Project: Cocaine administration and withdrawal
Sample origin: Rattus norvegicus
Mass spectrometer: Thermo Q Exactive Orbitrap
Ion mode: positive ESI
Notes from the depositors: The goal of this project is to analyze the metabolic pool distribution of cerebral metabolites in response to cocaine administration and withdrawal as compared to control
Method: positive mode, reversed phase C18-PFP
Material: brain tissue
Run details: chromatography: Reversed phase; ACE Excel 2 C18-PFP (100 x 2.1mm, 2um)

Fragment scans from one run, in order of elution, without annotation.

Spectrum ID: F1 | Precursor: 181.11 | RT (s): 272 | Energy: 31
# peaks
132.31=5.8
133.15=61.1
134.13=100.0
135.10=21.9
136.14=1.7
138.16=2.0
148.96=11.3
152.06=1.7
160.93=2.4
162.00=4.1
163.04=5.9
164.05=1.5
$$$$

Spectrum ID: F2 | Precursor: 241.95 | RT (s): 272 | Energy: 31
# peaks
209.03=1.3
210.12=1.5
213.17=1.0
223.11=2.4
225.09=100.0
$$$$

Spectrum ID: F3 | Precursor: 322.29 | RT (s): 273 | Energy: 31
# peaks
135.12=1.7
142.13=3.5
152.09=9.5
161.09=5.8
164.15=3.1
175.15=1.3
181.10=3.3
193.10=12.2
194.11=1.4
198.16=2.6
203.18=1.5
210.20=1.6
217.13=2.6
235.14=1.5
245.31=1.7
259.18=19.7
260.22=3.8
261.29=2.0
263.18=5.5
269.17=1.6
276.20=100.0
277.20=19.9
278.21=13.6
279.27=3.6
287.13=5.6
304.31=4.0
305.14=9.9
306.26=2.0
$$$$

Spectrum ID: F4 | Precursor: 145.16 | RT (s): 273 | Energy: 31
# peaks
85.10=100.0
86.18=7.0
99.05=2.4
101.10=1.2
103.21=5.0
127.06=48.5
$$$$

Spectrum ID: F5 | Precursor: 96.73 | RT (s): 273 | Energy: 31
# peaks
55.11=100.0
67.56=20.1
68.21=17.3
69.19=88.2
78.97=39.6
$$$$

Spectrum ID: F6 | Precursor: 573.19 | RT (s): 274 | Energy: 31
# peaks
221.17=85.4
229.68=47.3
243.20=77.5
251.51=56.2
256.22=50.6
270.92=64.7
273.59=66.8
285.49=87.5
291.06=63.2
295.70=61.8
300.28=74.9
305.82=68.0
314.92=49.4
317.66=76.3
328.77=100.0
329.60=52.9
335.08=57.0
339.72=62.7
344.01=87.2
349.78=58.3
361.72=64.1
376.92=62.3
383.60=73.3
387.93=54.5
542.31=65.0
546.72=62.4
557.71=65.3
560.17=48.8
$$$$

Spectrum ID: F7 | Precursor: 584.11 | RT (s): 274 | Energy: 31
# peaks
221.09=81.5
243.13=86.2
251.58=53.7
270.94=61.9
273.73=71.1
285.48=81.9
290.99=58.1
295.54=70.6
300.17=56.7
305.90=67.4
314.65=64.0
317.68=100.0
320.43=76.2
328.66=65.8
335.20=63.0
339.57=67.3
344.02=76.1
349.91=70.5
361.57=56.0
364.47=57.1
366.09=55.8
372.66=57.0
398.94=61.7
409.84=72.6
553.38=59.9
557.62=77.1
564.42=77.7
568.73=69.1
$$$$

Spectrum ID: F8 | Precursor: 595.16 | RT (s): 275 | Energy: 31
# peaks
199.21=56.9
221.18=82.3
251.73=58.5
270.79=71.6
273.66=95.7
285.48=77.5
291.27=56.9
295.68=71.0
300.23=99.2
305.84=72.9
314.83=62.3
317.67=89.3
320.56=99.7
328.85=58.7
329.65=57.0
335.18=96.4
339.67=100.0
344.00=98.0
349.84=66.5
354.81=66.5
366.15=86.8
372.57=58.2
387.77=65.5
393.90=64.0
399.11=63.9
564.45=81.5
575.53=68.9
582.29=58.0
$$$$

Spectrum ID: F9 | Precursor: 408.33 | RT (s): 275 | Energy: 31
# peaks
152.14=1.3
173.08=25.5
174.06=3.0
208.18=1.9
228.29=1.2
229.25=1.4
235.17=1.5
253.15=7.5
254.12=1.4
271.05=4.7
273.23=1.3
288.22=14.4
289.16=5.7
290.18=2.5
299.20=1.6
306.20=40.7
307.32=7.8
316.20=14.8
317.31=3.3
334.15=9.1
335.21=1.7
344.25=2.1
345.23=7.8
346.27=1.7
352.23=1.6
362.24=100.0
363.28=22.1
390.25=3.0
$$$$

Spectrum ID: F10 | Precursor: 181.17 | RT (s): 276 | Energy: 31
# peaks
132.21=3.4
133.16=56.4
134.12=100.0
135.13=24.4
136.16=1.5
138.14=1.3
148.98=18.9
161.00=2.5
162.04=4.2
163.06=4.3
164.19=1.7
$$$$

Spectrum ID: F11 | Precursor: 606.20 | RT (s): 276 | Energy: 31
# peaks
199.23=52.7
221.15=87.4
229.59=49.7
243.04=39.3
251.71=58.0
256.22=41.9
265.39=58.3
270.85=48.1
273.75=65.4
285.49=49.1
291.32=48.6
295.59=65.9
300.10=44.3
305.79=38.1
314.98=79.0
318.02=40.0
320.50=53.6
328.65=39.0
329.67=52.1
335.10=55.8
339.66=56.9
344.17=100.0
349.83=56.9
361.55=49.6
383.60=37.4
575.42=45.4
586.81=44.5
590.81=68.4
$$$$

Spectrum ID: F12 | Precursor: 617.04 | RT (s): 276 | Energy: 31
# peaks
199.20=43.9
221.14=99.3
243.19=58.5
251.50=72.6
270.95=46.7
273.61=54.1
285.51=59.5
291.04=52.9
295.41=60.1
300.16=72.9
305.92=59.5
314.91=48.2
317.61=89.1
320.36=52.6
328.50=43.7
329.57=51.8
335.06=49.9
339.64=60.2
344.20=77.9
349.88=89.6
361.74=43.5
372.68=56.3
379.18=44.6
387.73=45.6
586.50=53.8
590.73=60.4
597.24=42.3
601.67=100.0
$$$$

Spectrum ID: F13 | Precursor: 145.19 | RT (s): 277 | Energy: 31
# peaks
85.15=100.0
86.09=4.1
99.07=2.1
103.02=3.4
127.04=33.5
$$$$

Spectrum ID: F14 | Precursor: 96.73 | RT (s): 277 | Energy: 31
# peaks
55.17=100.0
69.18=84.2
79.24=42.1
88.18=5.8
$$$$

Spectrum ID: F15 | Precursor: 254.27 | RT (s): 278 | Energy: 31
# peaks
219.22=1.3
235.21=1.8
237.13=100.0
$$$$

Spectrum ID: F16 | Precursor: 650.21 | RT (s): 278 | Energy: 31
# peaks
221.22=100.0
229.63=55.3
243.10=81.2
251.67=62.5
256.24=56.6
265.12=70.6
270.88=60.0
273.56=64.4
285.56=59.1
295.60=68.3
300.19=88.7
305.74=55.4
317.83=61.4
320.48=95.6
333.13=67.3
335.26=80.6
339.76=75.3
344.06=69.1
349.77=75.4
354.78=51.9
361.61=82.0
364.59=68.3
377.03=66.9
387.87=62.3
619.65=68.2
623.84=90.7
630.51=53.1
634.83=85.2
$$$$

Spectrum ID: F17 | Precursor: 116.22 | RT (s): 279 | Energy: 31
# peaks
70.07=100.0
71.05=2.0
84.05=12.6
85.05=1.7
88.13=1.1
98.12=1.1
116.22=1.3
$$$$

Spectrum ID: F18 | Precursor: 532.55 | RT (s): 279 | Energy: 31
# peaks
199.15=29.6
221.13=37.6
243.15=27.9
251.62=33.1
265.11=29.0
285.21=37.0
306.90=36.4
314.97=27.7
317.95=42.2
328.62=64.7
335.19=28.0
339.54=57.3
344.06=38.9
345.96=33.7
350.71=61.4
354.89=29.9
361.65=42.7
372.57=100.0
380.98=38.1
383.65=53.5
389.70=40.9
394.81=46.4
398.56=44.6
405.64=28.9
407.35=42.1
416.45=52.0
516.85=31.1
522.03=32.7
$$$$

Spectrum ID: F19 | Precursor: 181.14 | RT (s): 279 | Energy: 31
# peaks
132.19=4.0
133.14=62.0
134.16=100.0
135.12=24.6
136.19=2.1
138.25=1.9
149.02=19.2
152.13=1.0
161.02=2.1
162.09=4.7
163.14=6.6
164.15=1.4
$$$$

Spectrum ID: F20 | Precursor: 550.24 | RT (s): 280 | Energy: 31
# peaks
221.15=53.9
251.66=38.9
295.52=50.1
300.18=33.2
306.88=47.4
314.78=39.5
317.56=57.5
328.56=80.3
329.46=47.1
339.78=71.2
344.04=46.4
345.86=41.9
349.72=34.9
350.75=59.6
354.71=53.8
361.60=100.0
363.45=46.5
372.49=84.3
380.94=54.2
383.73=60.7
394.48=33.0
398.55=55.7
407.35=32.6
416.18=56.1
425.08=45.4
433.73=39.0
525.69=53.8
534.41=39.0
$$$$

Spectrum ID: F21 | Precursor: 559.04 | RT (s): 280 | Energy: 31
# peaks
221.11=63.3
243.06=52.4
251.54=47.7
270.90=41.4
285.38=60.2
295.62=49.6
306.81=58.4
317.74=94.6
328.63=87.3
335.23=43.1
339.74=86.5
344.12=54.4
350.66=87.9
354.78=70.9
361.55=83.4
372.34=100.0
376.91=49.6
381.07=57.8
383.66=74.8
384.48=43.9
394.75=48.7
398.71=55.8
405.66=47.4
407.45=60.0
415.94=42.5
433.82=47.5
460.27=47.6
534.47=83.1
$$$$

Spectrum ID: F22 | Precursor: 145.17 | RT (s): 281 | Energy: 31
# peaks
85.08=100.0
86.15=6.3
99.16=3.7
101.03=1.5
103.07=4.7
127.04=52.1
$$$$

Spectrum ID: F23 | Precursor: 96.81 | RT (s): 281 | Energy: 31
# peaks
54.48=13.0
55.15=90.8
68.07=23.6
69.11=100.0
79.13=59.5
$$$$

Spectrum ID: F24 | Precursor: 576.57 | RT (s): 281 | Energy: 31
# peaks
221.09=55.3
243.07=41.1
285.44=34.0
300.15=52.3
306.66=48.9
314.80=42.1
317.73=68.6
320.44=35.0
328.78=72.3
339.61=64.2
344.02=40.3
345.84=34.7
350.73=53.8
354.63=51.9
358.34=33.1
361.70=100.0
363.27=45.5
364.55=46.5
366.04=40.0
372.39=89.5
376.88=51.7
383.78=76.1
389.83=42.5
398.60=87.2
405.47=50.2
407.33=51.5
560.57=33.0
561.21=33.3
$$$$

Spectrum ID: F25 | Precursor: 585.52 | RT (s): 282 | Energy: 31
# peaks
221.24=46.8
229.67=30.5
295.72=37.5
306.66=32.9
317.78=74.2
328.52=65.0
329.62=28.6
333.01=32.8
334.99=34.2
336.97=31.6
339.59=40.0
344.04=39.9
349.62=33.1
350.74=31.7
354.92=45.1
361.86=56.2
372.46=100.0
375.64=35.2
377.09=35.8
380.91=37.6
383.65=34.7
389.81=35.1
393.37=40.6
394.58=30.2
398.52=39.4
407.60=32.6
409.75=29.1
560.88=30.2
$$$$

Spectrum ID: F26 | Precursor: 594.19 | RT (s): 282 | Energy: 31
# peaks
221.11=45.9
251.51=54.9
285.58=48.7
295.74=61.0
300.17=77.7
306.79=50.4
314.73=50.4
317.90=78.3
320.56=50.9
328.65=100.0
335.21=64.0
339.73=80.7
344.00=72.4
345.76=45.9
349.79=49.4
350.73=85.7
354.84=65.2
361.75=63.3
363.53=43.4
372.53=76.9
376.76=43.7
381.03=46.6
394.61=55.1
398.71=57.7
405.69=49.2
425.07=49.8
569.76=60.5
578.41=53.2
$$$$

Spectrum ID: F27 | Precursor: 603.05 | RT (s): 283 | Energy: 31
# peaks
221.00=60.1
243.09=42.3
265.03=41.0
285.17=44.4
295.66=52.2
300.19=49.9
306.77=50.7
314.96=60.1
317.67=48.8
328.66=73.0
335.16=62.8
339.80=79.9
344.06=89.7
349.79=40.2
350.66=53.7
354.86=77.0
358.91=37.9
363.41=65.5
364.48=38.8
366.16=45.6
372.46=89.8
383.75=50.3
388.01=44.5
398.78=100.0
407.31=57.3
416.11=64.4
578.49=38.4
590.80=77.1
$$$$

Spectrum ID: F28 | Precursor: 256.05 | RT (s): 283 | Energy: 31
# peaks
239.14=100.0
$$$$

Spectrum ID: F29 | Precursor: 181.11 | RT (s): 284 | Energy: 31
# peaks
132.29=5.5
133.16=65.8
134.13=100.0
135.13=22.6
136.16=1.5
138.18=1.9
149.06=22.8
152.16=1.4
161.03=2.2
162.00=4.2
163.05=5.3
164.12=1.3
$$$$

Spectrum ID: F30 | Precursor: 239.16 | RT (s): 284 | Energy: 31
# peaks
133.14=22.1
134.22=3.6
135.24=1.7
147.13=100.0
148.22=18.1
163.18=2.7
165.19=1.8
173.16=1.1
175.14=92.3
176.16=18.7
179.14=2.7
188.14=5.2
189.24=1.6
191.04=1.1
193.14=1.3
206.09=2.7
220.28=1.1
221.11=19.6
222.18=4.1
$$$$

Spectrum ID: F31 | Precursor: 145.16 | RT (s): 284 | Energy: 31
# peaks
85.10=100.0
86.12=6.6
99.11=3.2
100.98=2.1
103.05=4.9
113.18=1.2
127.06=52.0
$$$$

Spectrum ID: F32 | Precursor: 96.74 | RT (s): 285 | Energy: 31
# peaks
55.20=33.4
68.05=30.5
69.21=100.0
79.06=42.9
79.99=3.0
$$$$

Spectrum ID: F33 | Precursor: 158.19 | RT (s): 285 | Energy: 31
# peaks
57.19=3.1
102.10=100.0
103.11=4.7
116.12=5.1
158.22=2.9
$$$$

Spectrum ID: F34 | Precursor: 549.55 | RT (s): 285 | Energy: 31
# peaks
177.07=43.0
221.04=60.3
295.74=32.7
328.37=40.0
344.09=38.5
345.96=52.1
350.59=33.1
354.56=59.6
361.69=53.7
364.63=72.9
372.35=100.0
379.35=58.1
380.85=51.1
388.94=29.6
390.00=33.8
393.59=44.0
394.86=36.1
398.63=70.9
401.28=37.2
407.52=33.6
408.55=51.8
416.30=53.7
423.29=37.1
424.86=31.1
433.64=39.7
481.82=29.5
511.19=27.7
536.72=31.5
$$$$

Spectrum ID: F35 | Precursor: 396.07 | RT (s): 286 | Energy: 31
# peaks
153.04=94.0
166.16=23.8
212.12=62.8
225.26=13.3
261.12=15.7
264.80=57.8
293.98=16.8
295.22=15.0
304.42=13.4
321.19=13.5
336.36=12.5
337.27=13.1
338.30=19.3
339.22=19.2
341.15=28.8
349.38=22.3
350.12=100.0
351.02=40.8
353.05=18.7
361.19=11.9
363.02=50.0
364.05=34.0
365.17=41.3
367.33=25.0
369.05=29.2
377.18=59.2
378.15=47.0
379.17=56.7
$$$$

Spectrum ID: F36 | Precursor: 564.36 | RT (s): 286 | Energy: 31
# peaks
221.08=47.1
295.59=35.4
317.76=39.2
328.77=67.7
329.68=50.4
339.69=44.6
344.07=34.3
350.58=51.7
354.77=56.8
357.00=37.8
363.33=74.9
371.98=86.3
372.81=79.0
379.46=44.5
381.09=71.2
389.57=52.6
398.55=100.0
401.46=78.6
407.28=45.2
408.63=53.9
415.94=63.6
417.03=35.8
423.27=55.8
442.64=41.7
460.15=56.3
546.57=34.1
547.38=50.6
551.03=48.4
$$$$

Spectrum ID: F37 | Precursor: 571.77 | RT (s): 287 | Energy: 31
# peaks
199.15=51.9
220.97=72.2
243.02=59.7
324.80=52.8
328.46=78.9
329.40=53.1
336.89=55.1
344.05=58.3
345.70=66.9
349.76=69.6
351.00=68.2
354.59=90.7
363.39=69.0
372.00=75.8
380.92=52.0
383.56=100.0
386.51=57.4
389.91=81.7
393.33=62.2
394.83=66.3
398.79=96.3
407.43=73.2
410.76=52.6
415.78=78.5
416.44=67.2
430.71=80.5
437.93=57.7
552.35=74.1
$$$$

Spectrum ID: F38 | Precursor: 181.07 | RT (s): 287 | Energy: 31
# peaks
132.33=5.7
133.15=65.8
134.13=100.0
135.11=22.1
136.19=1.4
138.15=1.7
148.97=16.9
152.15=1.3
160.88=2.3
162.00=4.5
163.08=6.4
163.98=1.5
$$$$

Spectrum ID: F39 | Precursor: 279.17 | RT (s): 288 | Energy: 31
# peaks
149.06=1.1
201.06=100.0
202.17=10.7
204.94=1.9
219.12=2.8
221.26=2.2
261.19=1.6
279.10=9.3
$$$$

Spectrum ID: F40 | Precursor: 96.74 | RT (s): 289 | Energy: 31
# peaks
55.25=100.0
69.16=96.2
79.10=71.3
$$$$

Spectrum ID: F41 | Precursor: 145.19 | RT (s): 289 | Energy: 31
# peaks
85.10=100.0
86.12=6.4
99.15=3.9
101.08=1.9
103.10=4.9
113.13=1.1
127.09=51.5
$$$$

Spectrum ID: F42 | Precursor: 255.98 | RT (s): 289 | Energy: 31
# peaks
127.13=1.6
223.05=2.2
237.19=2.0
239.10=100.0
$$$$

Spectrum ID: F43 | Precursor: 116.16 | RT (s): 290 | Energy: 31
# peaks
70.09=100.0
84.10=11.2
88.17=1.8
116.07=1.8
$$$$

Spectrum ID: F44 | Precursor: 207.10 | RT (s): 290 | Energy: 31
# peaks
105.16=2.0
107.10=7.0
119.21=3.2
121.09=3.3
123.17=2.8
131.07=1.5
133.23=5.0
135.08=1.9
137.17=2.1
145.24=2.2
147.13=32.4
149.14=22.3
151.18=14.4
161.14=29.9
162.15=2.4
163.10=3.3
165.14=6.6
171.16=10.5
173.96=19.4
175.07=9.5
177.12=1.7
179.14=100.0
180.14=2.8
188.32=11.2
189.14=89.7
190.10=3.5
192.20=2.5
207.22=3.0
$$$$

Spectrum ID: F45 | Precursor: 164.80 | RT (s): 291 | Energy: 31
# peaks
107.10=1.4
108.13=1.1
117.97=8.8
119.03=1.0
121.11=1.1
123.13=2.5
131.98=46.3
132.98=100.0
133.93=21.1
134.98=1.3
137.13=1.3
146.14=2.4
147.10=2.6
149.93=1.6
150.83=2.1
$$$$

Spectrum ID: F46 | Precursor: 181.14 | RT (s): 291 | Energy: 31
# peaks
132.31=5.2
133.16=56.5
134.16=100.0
135.11=22.5
136.17=1.6
138.13=1.4
149.03=13.9
152.08=1.4
161.02=1.9
162.03=4.1
163.08=5.8
164.12=1.6
$$$$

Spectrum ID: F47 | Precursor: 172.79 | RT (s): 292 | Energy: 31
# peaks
141.11=100.0
155.15=1.2
158.87=1.1
$$$$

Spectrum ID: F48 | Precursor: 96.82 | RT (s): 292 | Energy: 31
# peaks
55.11=45.6
68.31=9.5
69.16=100.0
79.06=76.3
82.37=3.2
$$$$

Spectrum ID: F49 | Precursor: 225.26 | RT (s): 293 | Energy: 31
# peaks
83.09=3.7
100.10=100.0
101.21=4.2
133.21=1.5
143.20=7.6
197.16=1.0
207.03=2.6
$$$$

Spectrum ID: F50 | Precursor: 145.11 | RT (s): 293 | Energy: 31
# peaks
85.11=100.0
86.09=6.3
98.14=1.1
99.15=2.8
101.05=1.9
103.08=4.5
127.04=46.8
$$$$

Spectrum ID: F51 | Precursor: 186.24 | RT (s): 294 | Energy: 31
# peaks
57.13=73.1
71.12=99.1
85.20=65.2
97.19=5.8
99.25=5.2
110.10=100.0
111.12=8.6
123.21=10.6
125.13=9.4
126.13=9.1
135.14=4.4
139.27=14.7
140.23=15.7
141.10=6.1
143.10=8.2
149.19=11.1
151.21=4.0
153.07=28.8
154.00=12.7
155.09=11.0
156.46=8.1
157.16=11.1
158.15=4.9
159.11=7.2
167.10=77.2
168.24=45.8
169.08=42.1
170.19=6.7
$$$$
